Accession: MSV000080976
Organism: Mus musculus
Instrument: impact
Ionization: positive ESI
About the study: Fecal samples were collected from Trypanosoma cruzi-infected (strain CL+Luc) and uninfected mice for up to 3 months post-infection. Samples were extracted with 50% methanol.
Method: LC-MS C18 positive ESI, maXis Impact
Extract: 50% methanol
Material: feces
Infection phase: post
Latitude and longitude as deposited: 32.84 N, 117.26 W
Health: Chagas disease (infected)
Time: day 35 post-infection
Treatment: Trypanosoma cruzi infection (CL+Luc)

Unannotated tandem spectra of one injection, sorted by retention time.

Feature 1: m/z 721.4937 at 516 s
peak,peak_mz,RelativeIntensity
1,87.049,26
2,99.085,28
3,103.044,14
4,108.091,46
5,115.079,22
6,117.096,100
7,133.090,13
8,137.112,28
9,157.125,30
10,166.131,19
11,175.136,57
12,186.128,17
13,233.179,26
14,313.200,19
15,331.214,19
16,371.245,13
17,375.201,24
18,389.255,29
19,433.243,13
20,447.300,17
21,505.335,18
22,549.334,15
23,665.407,23
24,666.414,16
25,692.474,29
26,692.969,16
27,718.795,17
28,719.526,26

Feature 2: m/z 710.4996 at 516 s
peak,peak_mz,RelativeIntensity
1,87.051,19
2,99.086,21
3,103.043,70
4,115.080,43
5,117.096,82
6,157.126,32
7,161.085,37
8,175.138,86
9,233.179,25
10,317.163,26
11,357.192,17
12,375.199,60
13,389.242,17
14,433.243,81
15,434.249,26
16,447.295,28
17,491.286,74
18,549.323,72
19,550.327,25
20,607.368,100
21,608.368,29
22,649.432,23
23,649.760,19
24,665.412,83
25,666.411,27
26,707.471,46
27,707.981,31
28,708.456,25

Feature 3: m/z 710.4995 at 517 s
peak,peak_mz,RelativeIntensity
1,87.051,24
2,89.064,22
3,99.084,25
4,103.044,64
5,108.092,33
6,115.080,36
7,117.096,100
8,133.090,23
9,157.127,39
10,161.086,22
11,175.138,66
12,219.128,21
13,233.176,40
14,375.205,52
15,433.244,76
16,447.292,27
17,491.286,78
18,549.326,44
19,607.366,61
20,608.372,28
21,654.442,29
22,654.770,23
23,665.411,67
24,666.414,30
25,707.471,61
26,707.971,25
27,708.443,25
28,708.478,25

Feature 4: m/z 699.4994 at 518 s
peak,peak_mz,RelativeIntensity
1,87.049,64
2,89.065,18
3,99.084,28
4,108.092,39
5,115.080,38
6,117.061,17
7,117.096,100
8,133.091,38
9,137.112,35
10,144.080,18
11,157.126,42
12,175.138,55
13,177.118,31
14,215.149,20
15,233.176,24
16,389.216,21
17,389.255,29
18,447.294,32
19,505.320,22
20,563.359,14
21,621.393,18
22,639.425,28
23,639.769,25
24,670.460,19
25,670.961,33
26,697.425,20
27,697.461,22
28,697.786,23

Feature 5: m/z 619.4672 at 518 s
peak,peak_mz,RelativeIntensity
1,87.049,11
2,99.085,11
3,108.092,14
4,115.080,10
5,117.095,30
6,133.089,6
7,137.112,8
8,157.126,12
9,175.138,19
10,233.176,10
11,331.955,6
12,351.965,7
13,353.963,6
14,389.258,6
15,393.973,20
16,395.972,5
17,411.990,6
18,413.983,11
19,415.975,20
20,447.300,6
21,455.992,14
22,475.999,14
23,477.989,33
24,540.008,100
25,541.010,10
26,558.017,29
27,597.346,6
28,617.424,10

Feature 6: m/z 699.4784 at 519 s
peak,peak_mz,RelativeIntensity
1,87.050,35
2,99.086,48
3,108.091,50
4,115.081,37
5,117.096,100
6,133.090,33
7,137.111,19
8,157.125,59
9,175.138,92
10,177.116,20
11,186.129,23
12,233.178,30
13,389.216,36
14,389.247,45
15,419.257,23
16,447.286,27
17,477.306,19
18,505.305,42
19,621.401,20
20,639.433,24
21,639.755,42
22,644.097,29
23,670.456,52
24,670.963,26
25,696.419,22
26,697.096,23
27,697.427,40
28,697.768,25

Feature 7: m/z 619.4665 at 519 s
peak,peak_mz,RelativeIntensity
1,99.085,7
2,108.091,10
3,115.080,10
4,117.096,20
5,133.090,7
6,137.112,8
7,157.127,9
8,175.136,19
9,177.113,6
10,331.956,6
11,349.967,8
12,353.959,6
13,389.255,9
14,393.972,19
15,395.974,5
16,413.979,20
17,415.978,15
18,447.292,9
19,455.988,22
20,457.983,5
21,475.996,27
22,477.990,32
23,539.944,5
24,540.006,100
25,541.003,7
26,558.019,30
27,563.382,6
28,617.411,8

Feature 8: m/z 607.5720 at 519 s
peak,peak_mz,RelativeIntensity
1,87.049,3
2,89.066,2
3,117.096,5
4,133.088,3
5,157.126,3
6,175.136,3
7,233.178,2
8,288.159,2
9,369.360,7
10,389.251,6
11,433.265,3
12,447.295,5
13,481.266,3
14,505.330,3
15,506.335,2
16,539.299,3
17,551.371,5
18,563.377,3
19,597.356,4
20,604.900,3
21,605.383,5
22,605.718,4
23,606.065,100

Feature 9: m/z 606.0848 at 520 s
peak,peak_mz,RelativeIntensity
1,99.086,42
2,108.090,44
3,115.079,43
4,117.095,93
5,119.090,30
6,133.091,54
7,135.123,26
8,144.082,31
9,157.129,44
10,175.135,47
11,177.120,63
12,331.211,38
13,369.360,37
14,389.252,81
15,433.258,29
16,437.238,26
17,447.296,49
18,448.302,30
19,481.263,36
20,505.333,47
21,520.328,26
22,549.353,33
23,553.323,35
24,563.383,26
25,597.352,27
26,603.416,65
27,604.052,44
28,604.388,100

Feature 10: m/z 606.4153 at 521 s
peak,peak_mz,RelativeIntensity
1,89.064,31
2,117.096,81
3,133.089,56
4,157.128,26
5,166.096,36
6,175.139,71
7,177.118,25
8,186.125,30
9,313.204,61
10,371.242,27
11,389.252,61
12,393.205,30
13,429.279,39
14,447.295,65
15,448.288,35
16,491.301,54
17,491.799,25
18,505.335,38
19,539.308,28
20,551.372,45
21,553.317,31
22,563.381,66
23,597.347,28
24,603.404,40
25,604.061,27
26,604.401,100
27,604.718,35
28,604.904,28

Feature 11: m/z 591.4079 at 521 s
peak,peak_mz,RelativeIntensity
1,79.071,28
2,87.050,66
3,89.065,31
4,99.086,34
5,117.094,82
6,133.090,75
7,175.140,100
8,331.209,40
9,371.245,31
10,389.256,68
11,393.211,52
12,437.239,69
13,447.296,71
14,469.290,30
15,495.280,39
16,505.331,44
17,527.321,43
18,553.318,53
19,563.378,36
20,567.336,50
21,585.378,43
22,588.696,31
23,589.038,38
24,589.384,85
25,589.435,31
26,589.685,50

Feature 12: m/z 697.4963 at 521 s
peak,peak_mz,RelativeIntensity
1,99.086,45
2,117.059,22
3,117.096,100
4,133.092,25
5,157.109,27
6,157.128,47
7,175.139,78
8,186.129,39
9,233.179,38
10,255.158,19
11,313.199,23
12,331.210,21
13,371.243,21
14,389.219,42
15,389.252,35
16,447.257,60
17,447.296,49
18,505.293,30
19,505.325,32
20,563.339,30
21,563.374,26
22,639.759,21
23,670.459,83
24,670.958,48
25,671.461,31
26,679.418,32
27,694.483,19
28,695.437,23
